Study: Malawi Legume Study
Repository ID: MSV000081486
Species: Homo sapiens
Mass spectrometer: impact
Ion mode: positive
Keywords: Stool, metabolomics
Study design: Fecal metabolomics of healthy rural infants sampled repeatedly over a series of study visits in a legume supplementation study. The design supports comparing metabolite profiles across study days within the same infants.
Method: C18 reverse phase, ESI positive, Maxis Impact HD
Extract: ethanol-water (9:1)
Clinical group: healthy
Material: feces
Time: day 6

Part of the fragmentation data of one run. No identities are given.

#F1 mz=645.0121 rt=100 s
119.8332|317
187.1166|269
190.8736|221
199.0368|250
310.1158|230
312.9291|336
326.2648|211
381.7914|240
393.2321|355
412.9016|279
448.4587|230
455.3856|230
456.9480|240
457.3213|355
510.8318|259
539.7527|317
553.8475|336
565.4893|211
576.4005|403
580.7950|240
583.4653|442
645.0181|999

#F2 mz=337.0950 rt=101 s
130.0275|174
130.0640|999
137.0577|161
137.0767|161
137.1349|168
147.0005|155
174.9969|248
177.1046|168
207.0088|155
217.0275|261
233.9272|236
234.9317|155
241.8908|149
276.1137|267
278.1482|279
292.9261|205
305.0364|168
305.1648|199
307.1456|149
311.1881|149
331.2146|205
335.1601|199

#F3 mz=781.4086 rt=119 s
187.1074|635
188.1120|134
199.1082|429
201.1250|148
209.0880|134
229.1219|161
286.0806|130
355.1956|443
356.2024|144
367.1971|240
430.3608|120
508.3390|110
553.3011|155
559.4285|120
570.6551|113
595.2997|161
601.4206|124
606.4039|113
613.7219|110
685.1360|117
777.3871|172
781.4114|999

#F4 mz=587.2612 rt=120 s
75.0434|125
97.0307|79
117.0747|52
126.0538|180
138.0542|199
144.0651|151
169.0694|50
186.0761|375
187.0799|53
203.1019|71
204.0875|999
205.0908|155
229.1499|51
231.0984|185
344.1761|184
350.1491|46
366.1431|336
367.1413|127
459.2451|448
460.2501|54
512.1784|61
569.2166|58

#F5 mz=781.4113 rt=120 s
141.1022|58
171.1146|109
187.1083|408
199.1143|87
201.1232|67
229.1251|120
323.1662|117
355.1995|441
355.2356|62
356.2043|87
367.1962|148
399.2258|62
425.1988|60
466.2333|87
478.2407|102
535.2834|115
553.2894|366
603.2186|60
644.0166|62
703.1185|64
709.6696|66
781.4135|999

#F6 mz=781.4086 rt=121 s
141.1002|74
171.1134|76
181.0990|46
187.1078|312
199.1120|101
204.0812|60
229.1176|53
278.1513|56
296.1411|60
326.1721|43
339.2047|54
355.1997|268
356.1985|74
366.1454|46
367.2079|104
368.2022|44
397.1977|49
553.3071|142
554.2944|88
567.3052|55
595.3053|61
781.4114|999

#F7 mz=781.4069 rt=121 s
169.0954|44
171.1160|56
181.0953|54
187.1104|331
188.1092|98
199.1055|91
201.1039|47
209.0900|43
230.1108|58
258.1433|48
295.1685|40
355.1922|221
367.1968|120
402.8192|55
471.3183|46
491.1299|40
553.2963|67
560.0779|44
574.5586|56
604.5033|43
697.8346|46
781.4108|999

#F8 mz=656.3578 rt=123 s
126.0562|232
138.0590|245
192.1328|102
204.0882|185
231.0476|99
265.0607|99
278.0876|105
279.0740|102
288.1572|165
301.2114|95
345.1128|95
385.1815|255
385.2109|999
435.0482|105
486.2210|118
517.1598|115
527.3529|121
548.0518|99
554.7459|105
585.5201|105
611.7191|121
656.3595|837

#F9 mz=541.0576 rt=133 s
156.0114|815
157.0106|85
171.0824|63
205.0697|61
213.1270|93
218.0614|70
227.1196|56
271.0325|999
272.0304|176
273.0048|98
345.0296|65
363.0187|61
381.0972|61
391.3691|72
394.1180|74
397.1353|70
402.4186|67
444.9620|67
449.2636|61
477.1095|56
496.1614|61
500.9434|63

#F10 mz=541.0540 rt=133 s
108.0467|32
140.0707|39
145.0526|43
156.0104|404
204.0826|45
252.1065|37
270.9268|35
270.9885|38
271.0314|999
272.0338|125
273.0331|94
282.9333|38
284.8331|44
341.1873|37
407.0808|36
408.1591|34
435.1866|38
498.1325|36

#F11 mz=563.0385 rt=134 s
271.0321|44
293.0149|999
294.0148|135
295.0105|74
311.0228|137
363.0033|43
486.9603|38

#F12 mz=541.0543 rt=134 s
84.0783|55
108.0466|51
115.1101|48
116.0301|64
127.0483|58
138.0570|67
156.0123|463
157.0307|57
229.0728|51
271.0316|999
271.3251|48
272.0384|192
288.9925|76
315.8036|82
323.2037|76
341.1659|51
345.0057|51
376.1144|55
395.4856|53
446.1663|58
510.4945|50
516.1761|53

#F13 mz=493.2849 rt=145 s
86.0943|30
119.0473|37
155.1200|143
219.0838|42
225.0132|30
229.2027|54
231.0972|43
251.0782|133
265.0850|155
266.0885|43
271.0624|41
277.1970|29
322.0045|33
332.1281|32
374.0781|34
382.9973|30
419.1982|31
450.2346|43
464.2477|33
477.2616|31
491.2619|30
493.2790|999

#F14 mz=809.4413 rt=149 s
153.1119|141
181.0979|307
199.1068|122
201.1321|109
204.0887|218
215.1381|618
216.1345|183
286.1888|115
367.1973|240
383.2261|516
383.8198|112
384.2291|160
456.8515|128
544.6910|106
608.5764|106
614.6968|141
624.9583|102
633.7228|106
690.6016|109
764.2633|102
806.8766|106
809.4403|999

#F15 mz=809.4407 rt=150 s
169.0988|154
171.1115|219
181.0981|103
186.0760|70
199.1091|98
201.1206|85
209.0921|78
215.1408|755
216.1450|160
227.0989|81
270.1491|73
296.1555|98
367.1993|271
383.2319|348
427.2171|92
484.2689|74
581.3232|214
582.3285|62
583.3332|60
595.3088|177
721.4018|59
809.4348|999

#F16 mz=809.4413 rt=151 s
151.0444|53
199.1065|149
200.1089|137
209.0888|69
213.1311|49
215.1363|640
216.1451|50
229.1167|93
233.1468|51
255.1412|53
282.1499|69
286.1786|72
326.1721|53
339.1973|53
367.1967|125
383.2285|271
397.2092|54
504.0541|51
581.3293|93
582.2397|50
700.8583|53
809.4372|999

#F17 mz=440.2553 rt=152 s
84.0798|57
119.0489|112
146.9073|38
147.0448|684
199.9520|43
202.2134|42
206.1191|470
207.1233|71
223.1464|124
255.9914|40
260.9928|40
277.1948|102
278.9875|44
294.2156|324
295.2264|110
296.2409|36
303.1941|36
378.0086|36
381.1878|38
383.1457|36
385.9454|50
440.2514|999

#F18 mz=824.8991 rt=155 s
138.0538|623
168.0656|222
181.0949|151
187.1427|137
199.1080|319
204.0878|999
217.1159|120
235.0287|120
274.1025|117
312.1971|122
313.2006|131
366.1409|885
367.1420|179
430.0961|145
440.2207|134
512.1924|245
545.2945|353
546.2952|148
670.3627|142
670.8436|222
752.3751|131
771.4866|191

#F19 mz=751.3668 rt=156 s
85.0285|76
126.0542|95
138.0553|592
144.0671|115
168.0668|210
169.0692|60
186.0756|145
187.1470|86
199.1108|53
204.0550|90
204.0868|501
206.1199|58
366.1392|999
367.1455|179
368.1532|72
427.2182|58
428.2140|69
545.2894|339
589.3115|75
670.3398|68
678.7768|58
751.3651|62

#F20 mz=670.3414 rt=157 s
126.0528|226
138.0560|143
144.0638|98
168.0649|161
171.1112|70
181.0975|96
186.0765|146
204.0870|999
205.0873|77
216.0991|62
217.0917|52
312.1962|56
313.1962|56
366.1438|55
407.1700|66
483.0788|51
510.1720|63
545.2906|153
546.2901|59
586.5695|51
590.0977|51
662.2436|51

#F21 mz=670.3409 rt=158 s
126.0534|87
138.0533|151
139.0549|37
144.0676|154
168.0633|66
171.1085|56
181.1030|49
186.0775|186
187.1428|49
199.1084|43
204.0868|999
205.0929|157
294.1832|47
303.0490|42
313.1941|33
366.1287|35
425.2720|40
427.2327|31
545.2789|87
545.3050|73
622.0310|35

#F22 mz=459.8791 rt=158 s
85.0288|307
86.0629|285
118.0831|340
138.0536|999
148.9838|373
162.9867|340
183.1106|340
184.0605|340
227.1786|428
291.0217|296
297.6789|417
298.0513|483
316.1017|285
332.3837|417
336.1391|351
341.0271|384
352.2007|307
352.7383|582
365.6922|351
391.6656|351
393.1509|318
431.2377|362

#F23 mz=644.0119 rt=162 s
143.1001|92
162.0559|246
185.0914|102
213.1247|322
225.0793|95
227.9877|125
241.0383|82
286.0663|89
334.0165|112
366.1395|85
370.9987|79
407.1419|85
485.6727|89
499.1748|85
508.1946|82
537.5133|105
546.9389|92
558.5281|95
569.7119|99
578.0804|112
595.0897|99
644.0071|999

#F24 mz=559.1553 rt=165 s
162.0545|999
163.0590|95
190.0522|241
190.0886|150
191.9265|92
196.9189|109
204.0930|146
208.0610|289
250.9534|102
291.0511|92
296.1667|116
300.9574|150
334.0908|102
335.0985|320
352.1058|350
365.9888|92
382.9971|95
420.2542|109
431.4792|102
492.4684|105
526.4733|109
556.1246|122

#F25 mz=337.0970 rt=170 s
118.0656|327
131.0509|482
136.0678|379
161.0963|362
161.9911|413
168.0978|345
171.1096|293
177.0525|999
192.8183|327
197.1233|396
204.0597|706
223.1091|775
228.9519|362
233.1595|362
233.9652|379
263.1455|413
281.9515|568
318.9294|310
330.8910|413
331.2183|345
333.3817|413

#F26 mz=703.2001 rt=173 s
97.0281|101
162.0554|903
190.0477|376
208.0578|130
250.0692|125
316.0770|116
334.0935|110
337.2279|107
352.0966|203
353.1058|104
460.0337|93
491.0115|113
498.0878|96
563.0670|119
563.3138|98
584.8660|101
618.3127|96
644.0107|295
667.1820|159
686.3107|98
701.3984|113
703.1992|999

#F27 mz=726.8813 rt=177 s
83.0250|142
126.0572|132
138.0529|177
144.0661|219
181.0940|125
199.1032|132
204.0878|999
205.0876|132
217.0811|114
366.1333|128
504.3038|128
537.1560|118
550.5194|170
590.6101|118
594.4280|118
602.3290|125
621.0594|125
649.1134|215
658.3807|243
665.2222|139
689.5472|153
713.1325|118

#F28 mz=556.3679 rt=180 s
162.0578|75
171.1179|120
199.1042|82
215.1318|80
228.1333|101
233.1493|209
313.0808|71
330.1503|82
330.2019|999
331.2026|237
337.0880|75
422.1026|82
441.4520|75
444.0613|71
456.1003|85
460.8563|73
470.1305|71
497.2977|78
539.2485|75
554.2904|89
554.3385|96
556.3676|320

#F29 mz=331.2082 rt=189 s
85.0961|46
106.0362|57
118.9932|52
132.9863|43
149.0598|215
176.9583|46
210.9222|41
214.0491|52
230.9429|57
252.1452|73
259.8511|45
267.0495|39
283.0147|48
284.2899|48
288.9582|55
289.1360|52
303.7219|43
308.9930|46
313.1898|50
329.1021|64
329.1960|114
331.2086|999

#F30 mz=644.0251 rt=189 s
107.0896|585
235.0760|609
241.1021|609
259.0311|634
280.1124|682
308.9962|609
353.0203|609
364.2036|658
370.9957|878
383.1732|634
405.1255|658
409.0498|829
425.0261|804
466.5683|682
483.1413|951
509.1138|658
534.9393|609
551.2370|731
555.3674|999
577.1700|682
613.0679|609
642.1125|756

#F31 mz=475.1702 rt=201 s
99.0438|51
117.9973|44
127.0531|46
177.0892|48
179.0166|57
197.1089|48
211.1193|55
238.1194|44
240.1230|65
271.1473|145
273.1435|42
278.9508|51
299.1420|999
300.1423|181
322.0040|49
351.1403|51
380.9908|44
439.9278|58
450.1845|54
458.2340|45
460.5055|44
475.1715|323

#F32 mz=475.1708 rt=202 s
145.1050|36
173.1344|43
194.0989|38
195.1010|41
213.1412|40
225.1024|48
233.0295|38
239.1229|41
283.1068|47
297.0950|38
299.1385|999
300.1438|176
301.1442|41
327.6878|51
334.0399|40
336.0844|38
394.2239|39
396.2504|56
412.1876|38
424.2793|48
455.0365|39
475.1673|251

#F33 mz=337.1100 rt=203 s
85.0273|510
95.0843|553
145.0271|595
180.0975|383
199.0322|468
203.0548|638
203.1128|489
220.0094|383
229.0551|404
235.1316|446
243.9725|404
269.0720|553
283.0551|446
285.0146|616
286.9466|425
287.0959|999
289.1352|595
300.9977|425
319.1336|680
321.1259|595
330.9208|425
333.0176|446

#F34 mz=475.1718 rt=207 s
117.9979|55
118.9976|45
177.0642|53
189.9708|55
198.1205|52
226.1072|71
229.1410|80
240.1263|52
262.0508|53
269.0635|66
297.9869|56
299.0977|60
299.1383|999
300.1484|310
301.1487|64
315.9509|66
422.2314|52
429.9059|50
437.8082|58
439.6544|56
454.1377|45
475.1692|229

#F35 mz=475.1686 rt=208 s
131.0820|68
169.1000|77
190.9592|84
199.0321|100
217.1206|73
222.0893|75
226.1088|86
271.1480|75
275.8429|79
299.1394|999
300.1407|177
301.0788|73
311.9573|84
382.4290|68
392.2133|95
394.8568|75
416.1444|77
421.1295|84
427.2386|77
472.1615|70
473.2044|70
475.1712|647

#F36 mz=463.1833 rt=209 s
126.0203|75
199.1497|68
202.1646|75
207.0651|81
215.1424|73
217.0072|68
231.1220|83
249.1400|83
262.8803|70
274.0302|125
316.9421|133
324.9483|88
332.7860|73
339.2722|73
381.9735|68
383.7187|104
403.9380|86
419.0125|81
433.0806|70
438.7099|127
442.4899|68
463.1813|999

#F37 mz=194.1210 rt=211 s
97.9910|144
105.0683|76
107.9588|110
109.9598|89
124.9539|80
135.0434|999
135.0859|85
136.0479|97
141.9856|140
161.0824|106
170.9797|89
172.9770|76
176.0744|89
188.9315|89

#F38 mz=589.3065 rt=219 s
120.0840|130
155.1033|86
185.0607|106
206.8840|93
279.0271|83
300.2458|83
340.2101|91
343.1685|999
344.1704|371
347.2954|86
380.2191|91
384.0230|96
407.0193|114
438.9208|106
466.2379|83
477.7073|96
482.7433|86
508.0510|91
531.7352|91
541.7947|195
556.6973|101
589.3097|729

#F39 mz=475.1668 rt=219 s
98.9854|74
154.0782|77
174.0305|100
225.1039|159
227.1730|77
231.9885|85
236.9298|102
239.1140|100
240.1196|185
271.1477|128
286.1124|83
293.9977|80
299.1416|999
312.9482|97
314.9572|88
331.1873|122
359.0228|80
403.1548|88
411.8575|85
455.9349|111
461.1765|80
461.7205|80

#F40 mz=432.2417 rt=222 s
76.0236|97
80.0436|97
149.0563|169
174.1284|117
193.1591|94
201.0044|92
236.1093|92
246.0531|130
267.9415|94
268.1085|117
286.1075|111
289.0026|92
304.1215|97
338.2195|105
345.9111|97
354.1716|144
384.0367|103
411.5039|97
412.2093|92
414.2332|205
416.2669|97
432.2437|999

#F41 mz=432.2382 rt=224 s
87.0270|63
109.0983|59
139.1107|107
204.1019|63
254.9315|78
291.1458|72
293.2142|154
304.1228|87
306.0574|63
312.2172|91
338.0005|70
359.1140|61
360.1737|69
371.1465|83
391.9857|59
398.3532|63
411.9269|59
414.2258|91
415.2262|65
417.8797|63
430.1605|59
432.2430|999

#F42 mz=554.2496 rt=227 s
173.0334|139
216.0269|80
227.0981|175
307.2323|89
339.2287|80
357.0241|101
371.9045|83
390.3705|98
394.1349|92
447.9387|98
468.0517|80
485.4785|83
498.1376|98
500.2269|130
501.2176|104
516.1038|80
518.2335|196
519.2137|110
520.1202|125
524.2056|86
552.2783|113
554.2469|999

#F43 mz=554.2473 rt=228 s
118.0004|104
160.9997|68
177.0508|62
338.8282|80
362.9588|62
366.1396|68
368.1435|62
368.2331|64
369.0546|82
385.0669|64
395.0779|82
456.9621|76
469.0307|82
469.6901|94
471.5555|66
500.2024|84
504.2639|68
514.4572|74
518.2306|78
519.2231|130
536.2291|66
554.2489|999

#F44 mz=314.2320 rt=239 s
85.0091|63
85.0298|361
95.0879|69
111.1189|61
113.0297|56
149.0131|123
149.0588|859
150.0679|214
195.1397|56
196.1315|56
212.2017|80
217.0807|56
250.1298|76
255.0930|61
255.1488|87
256.1631|130
274.8049|67
279.9156|56
296.0846|71
299.1356|58
312.2116|89
314.2297|999

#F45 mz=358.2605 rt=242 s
85.0254|58
115.0151|60
135.0860|69
155.1482|80
157.0734|85
158.9975|71
164.1106|65
201.0107|67
219.0356|58
241.0442|71
242.0966|67
256.1224|60
285.9130|73
290.0441|67
308.6705|98
309.9175|93
322.0496|65
326.6707|62
327.9887|58
330.0074|62
356.2360|96
358.2620|999

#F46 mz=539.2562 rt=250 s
77.1057|114
85.0990|138
87.0951|142
168.1013|118
196.0099|110
205.0245|142
219.0181|98
262.8858|102
358.9062|102
385.9390|126
387.4076|126
409.0367|106
494.2060|102
499.0247|102
502.2322|865
503.2373|291
505.2398|193
520.2428|999
521.2429|189
522.2477|153
524.2584|126
539.2578|869

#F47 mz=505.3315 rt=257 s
137.0799|85
150.0568|78
218.9648|64
262.9342|75
294.0429|73
296.1758|78
299.0464|66
299.2014|59
302.2212|64
333.2296|59
396.9455|59
400.0576|91
412.1786|71
425.3465|80
433.0369|64
449.1659|64
453.8390|101
456.8231|59
467.1635|59
468.4927|94
487.2825|82
505.3336|999

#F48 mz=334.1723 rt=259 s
85.0290|466
110.1054|799
142.0826|710
161.1336|999
169.1067|644
177.0084|466
189.0057|755
214.1753|888
230.9366|755
243.0237|688
246.1635|821
255.1607|710
260.8284|511
276.8955|511
292.9679|577
298.1086|599
298.1541|599
304.9331|511
307.9060|599
317.2309|555
320.8746|577
325.1653|843

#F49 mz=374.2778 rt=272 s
119.0851|34
145.1018|56
159.1175|49
185.1329|38
199.1488|78
213.1635|64
227.1795|51
239.1809|92
245.1540|78
247.1686|33
254.2024|71
273.1856|53
319.2422|30
337.2538|70
355.2642|999
356.2673|276
357.2692|48
374.2776|83

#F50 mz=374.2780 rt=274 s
81.0700|31
131.0848|35
133.1026|31
145.1004|68
159.1173|64
199.1485|65
213.1640|54
227.1784|41
239.1812|74
241.1957|30
245.1545|69
254.2048|48
274.1894|31
337.2514|63
355.2638|999
356.2665|283
374.2784|84

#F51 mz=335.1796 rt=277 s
80.9478|288
137.9452|348
151.9832|530
165.0171|363
167.0394|318
171.0044|424
189.1662|272
208.9662|363
214.9958|333
218.1272|500
219.9452|424
252.9437|272
254.0804|288
269.0247|530
277.1754|379
297.1182|288
309.0867|288
313.1176|363
333.1652|999
333.2197|318

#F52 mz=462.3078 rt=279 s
76.0440|81
117.0669|58
135.0001|63
135.0905|60
166.0720|999
167.0756|74
186.9363|74
207.1794|81
222.1292|70
253.1910|65
262.8362|58
348.1232|58
366.0530|118
371.2163|63
388.7209|58
428.1741|63
439.0613|58
444.2986|125
444.7363|83
445.3039|139
454.9726|63
462.3072|610

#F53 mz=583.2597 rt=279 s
99.9871|80
140.0704|83
199.0073|80
200.0238|83
201.1058|73
216.8441|90
217.0301|78
238.1190|73
246.1047|70
254.1348|93
255.2114|88
297.1216|794
298.1307|120
298.9563|80
300.1526|93
321.8559|73
438.1982|155
472.0335|75
515.4737|78
529.4702|83
561.7095|85
583.2552|999

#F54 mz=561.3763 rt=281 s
95.0193|197
127.1112|233
135.1204|180
171.1153|192
177.0270|263
177.1671|180
184.0214|203
208.0259|192
233.1775|185
255.2041|185
271.2491|192
282.9496|167
285.2598|180
366.3181|197
367.3393|999
381.1021|167
385.3388|257
404.9538|167
471.8157|180
497.4520|167
522.0305|174
531.0838|174

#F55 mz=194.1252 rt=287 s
98.9562|244
135.0437|999
136.0018|221
136.0150|252
148.0267|168
152.9338|168
169.0795|160
172.0102|130
172.9310|175
177.0281|152
189.0070|183

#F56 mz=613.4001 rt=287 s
147.1196|125
161.1349|122
187.1463|139
189.1439|97
215.1865|130
229.1952|97
241.1945|133
286.1326|94
287.2355|92
313.0556|142
365.3184|264
379.9360|136
383.3302|999
384.3354|169
401.3425|178
402.3426|153
408.8386|103
419.3522|125
493.2065|103
542.3228|105
559.3658|144
577.3775|186

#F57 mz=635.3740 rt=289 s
133.1010|66
184.0593|69
199.0295|88
217.0229|119
263.9419|66
299.1414|71
314.9337|75
346.1579|75
417.0401|71
434.7537|71
438.9776|71
459.3487|798
460.2579|64
460.3416|88
461.3607|80
504.9256|69
518.9890|77
535.8182|75
589.0058|69
630.2449|71
631.4128|62
635.3749|999

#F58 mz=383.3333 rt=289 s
81.0712|230
83.0840|410
95.0830|418
97.0684|316
109.1002|265
110.0948|248
133.1072|299
137.1385|333
156.0080|316
165.1661|290
183.1751|350
187.1481|273
215.1807|239
260.0817|239
271.2458|230
313.2043|248
321.6686|307
365.1045|230
365.3143|239
367.3178|376
372.1383|299
383.3283|999

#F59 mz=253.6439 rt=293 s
81.0636|58
121.1014|66
142.8638|73
165.0878|54
179.1730|62
187.1096|60
187.9205|62
196.1169|77
197.0448|56
206.1156|208
214.0993|58
215.1205|432
219.1336|77
224.1262|999
226.1083|67
230.9977|56
233.0992|77
233.1275|559
234.0626|89
242.1382|156
245.0515|54
245.1464|54

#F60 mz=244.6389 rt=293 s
113.9895|64
139.8593|70
141.0258|75
144.0673|59
147.0630|81
159.1211|59
163.0770|68
174.9978|53
187.1482|57
195.0077|61
206.1185|101
215.1192|230
220.9613|57
224.1256|999
225.1371|154
227.1418|57
233.1317|683
233.1648|119
236.1338|55
241.1992|77
242.1364|248
242.2833|66

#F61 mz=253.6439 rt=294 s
99.9859|50
123.0523|39
131.0900|70
145.0343|57
149.0552|59
159.1143|54
171.0447|43
178.0863|59
184.0986|47
187.2012|50
189.1031|45
190.7748|66
206.1081|59
210.1459|41
212.9360|63
215.1240|353
224.1258|999
233.1309|635
234.1110|45
242.1374|56
243.1731|39
251.0928|68

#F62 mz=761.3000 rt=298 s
212.1303|65
271.1483|91
284.1182|83
297.1259|78
299.1406|999
300.1104|70
300.1477|187
314.1029|41
397.1231|41
417.3434|38
456.0471|42
457.7957|37
471.3928|40
475.1749|646
476.1718|268
477.1856|57
532.0270|44
553.0555|50
585.2835|66
676.0403|42
716.2025|38
761.3047|68

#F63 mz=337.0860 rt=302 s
117.9992|476
219.0920|349
229.0915|365
247.1259|381
249.9532|381
262.0071|999
270.1093|460
272.9418|476
282.1155|508
288.1138|492
289.0558|365
291.0724|349
296.1409|603
296.9076|460
303.1681|412
306.0598|412
312.0627|396
313.1958|523
316.1525|381
321.9554|603
329.1249|444
330.7583|365
